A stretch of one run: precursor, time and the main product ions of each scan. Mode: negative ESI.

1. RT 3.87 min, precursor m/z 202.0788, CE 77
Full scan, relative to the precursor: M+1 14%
**very strong [over 50%]** 59.0139
**medium [5 to 20%]** 61.9884
**weak [up to 5%]** 45.9524; 65.9132; 149.1846

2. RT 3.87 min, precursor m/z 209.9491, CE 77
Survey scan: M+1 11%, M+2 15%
**very strong [over 50%]** 61.9883
**strong [20 to 50%]** 209.9490

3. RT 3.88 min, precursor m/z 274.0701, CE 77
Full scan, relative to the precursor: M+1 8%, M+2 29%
**very strong [over 50%]** 61.9884
**strong [20 to 50%]** 74.0246; 100.9248; 119.9469; 166.0625; 174.0570; 196.9979

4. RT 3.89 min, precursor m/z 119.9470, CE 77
**very strong [over 50%]** 61.9884
**medium [5 to 20%]** 119.9471
**weak [up to 5%]** 79.9574

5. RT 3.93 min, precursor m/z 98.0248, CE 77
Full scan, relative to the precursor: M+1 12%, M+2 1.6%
**very strong [over 50%]** 98.0248
**weak [up to 5%]** 61.9884

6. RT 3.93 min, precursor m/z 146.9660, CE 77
**very strong [over 50%]** 61.9884
**weak [up to 5%]** 45.9935

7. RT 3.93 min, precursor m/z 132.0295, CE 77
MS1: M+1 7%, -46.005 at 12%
**very strong [over 50%]** 87.0362
**strong [20 to 50%]** 132.0295
**medium [5 to 20%]** 41.0307; 44.9982; 59.0413; 69.0258

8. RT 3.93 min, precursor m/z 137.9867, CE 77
**very strong [over 50%]** 59.0139; 95.9345
**medium [5 to 20%]** 76.0226
**weak [up to 5%]** 41.9985; 79.9574; 96.9422

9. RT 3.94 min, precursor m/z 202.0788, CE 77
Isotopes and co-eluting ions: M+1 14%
**very strong [over 50%]** 59.0139
**strong [20 to 50%]** 61.9883
**medium [5 to 20%]** 174.9923
**weak [up to 5%]** 57.9777; 96.0454; 140.1022; 149.1077; 159.0325; 170.8854

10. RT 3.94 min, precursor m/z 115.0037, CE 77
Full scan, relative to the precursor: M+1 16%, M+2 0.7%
**very strong [over 50%]** 71.0139
**strong [20 to 50%]** 115.0038
**medium [5 to 20%]** 41.0033; 43.0189; 44.9982
**weak [up to 5%]** 87.0088

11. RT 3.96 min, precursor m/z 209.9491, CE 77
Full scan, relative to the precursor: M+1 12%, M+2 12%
**very strong [over 50%]** 61.9884
**strong [20 to 50%]** 209.9491

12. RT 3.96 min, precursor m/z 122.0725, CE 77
**very strong [over 50%]** 61.0206; 61.9884; 76.0396; 122.0726
**strong [20 to 50%]** 79.9574
**medium [5 to 20%]** 94.9808
**weak [up to 5%]** 43.0101; 58.0291

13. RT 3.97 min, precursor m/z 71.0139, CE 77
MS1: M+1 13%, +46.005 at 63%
**very strong [over 50%]** 71.0139
**strong [20 to 50%]** 41.0033
**medium [5 to 20%]** 43.0190
**weak [up to 5%]** 44.9983; 51.8572; 52.3551; 53.0033; 59.9195

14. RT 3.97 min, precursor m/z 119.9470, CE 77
**very strong [over 50%]** 61.9884
**medium [5 to 20%]** 59.0139; 119.9471

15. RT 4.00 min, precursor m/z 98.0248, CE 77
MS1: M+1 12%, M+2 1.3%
**very strong [over 50%]** 98.0248
**weak [up to 5%]** 71.0140

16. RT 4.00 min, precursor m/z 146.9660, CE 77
**very strong [over 50%]** 61.9884

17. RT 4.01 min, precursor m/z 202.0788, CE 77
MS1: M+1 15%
**very strong [over 50%]** 59.0139
**medium [5 to 20%]** 61.9884; 174.9928
**weak [up to 5%]** 66.0101; 76.0397; 159.0337

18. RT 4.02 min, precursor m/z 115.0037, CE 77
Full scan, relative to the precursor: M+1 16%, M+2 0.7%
**very strong [over 50%]** 71.0139
**strong [20 to 50%]** 115.0038
**medium [5 to 20%]** 41.0033; 43.0189; 44.9982
**weak [up to 5%]** 87.0088

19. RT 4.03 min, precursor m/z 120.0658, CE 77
**very strong [over 50%]** 61.9884
**medium [5 to 20%]** 59.0139; 76.0396
**weak [up to 5%]** 45.9935; 79.9574; 120.0659

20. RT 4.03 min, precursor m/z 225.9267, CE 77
**very strong [over 50%]** 61.9884
**medium [5 to 20%]** 225.9270

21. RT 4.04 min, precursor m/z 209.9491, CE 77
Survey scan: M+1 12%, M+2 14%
**very strong [over 50%]** 61.9884
**strong [20 to 50%]** 209.9491

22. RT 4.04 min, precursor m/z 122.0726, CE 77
**very strong [over 50%]** 76.0396
**strong [20 to 50%]** 61.9884; 122.0726
**medium [5 to 20%]** 61.0206; 79.9574
**weak [up to 5%]** 58.0291; 94.9809

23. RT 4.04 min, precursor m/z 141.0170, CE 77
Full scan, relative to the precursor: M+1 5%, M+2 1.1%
**very strong [over 50%]** 59.0139

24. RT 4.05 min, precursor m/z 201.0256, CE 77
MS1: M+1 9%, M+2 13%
**very strong [over 50%]** 59.0138
**medium [5 to 20%]** 157.0357; 201.0255
**weak [up to 5%]** 61.9884

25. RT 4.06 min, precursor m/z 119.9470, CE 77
**very strong [over 50%]** 61.9883
**medium [5 to 20%]** 119.9470
**weak [up to 5%]** 45.9935

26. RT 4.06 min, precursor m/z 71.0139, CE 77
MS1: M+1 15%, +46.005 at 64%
**very strong [over 50%]** 71.0138
**medium [5 to 20%]** 41.0033; 43.0189
**weak [up to 5%]** 48.4941; 49.1151; 55.3851

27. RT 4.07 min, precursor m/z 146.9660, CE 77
**very strong [over 50%]** 61.9884
**weak [up to 5%]** 45.9935

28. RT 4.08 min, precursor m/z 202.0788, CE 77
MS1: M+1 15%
**very strong [over 50%]** 59.0139
**strong [20 to 50%]** 61.9884
**weak [up to 5%]** 60.0174; 159.0331; 161.0131

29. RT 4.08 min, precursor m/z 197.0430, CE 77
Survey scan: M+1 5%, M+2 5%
**very strong [over 50%]** 61.9884
**medium [5 to 20%]** 178.9837
**weak [up to 5%]** 45.9935; 76.9702; 134.8656

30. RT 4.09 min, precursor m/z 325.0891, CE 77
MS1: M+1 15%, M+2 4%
**very strong [over 50%]** 61.9883

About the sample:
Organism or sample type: Mus musculus
Acquired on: Thermo orbitrap exploris 240
Study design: Differentiated mouse brown adipocytes, control (empty vector) and MBC knockout, were traced with 13C-labelled branched-chain amino acids (Leu, Ile, Val) to follow carbon flux. Cells were collected at 2, 6 and 24 h after switching to the tracer medium, with unlabeled control cells.
Genotype: MBC knockout
Treatment: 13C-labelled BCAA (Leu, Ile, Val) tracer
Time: 24 h
Material: differentiated brown adipocytes
Sample: Cell
Dataset: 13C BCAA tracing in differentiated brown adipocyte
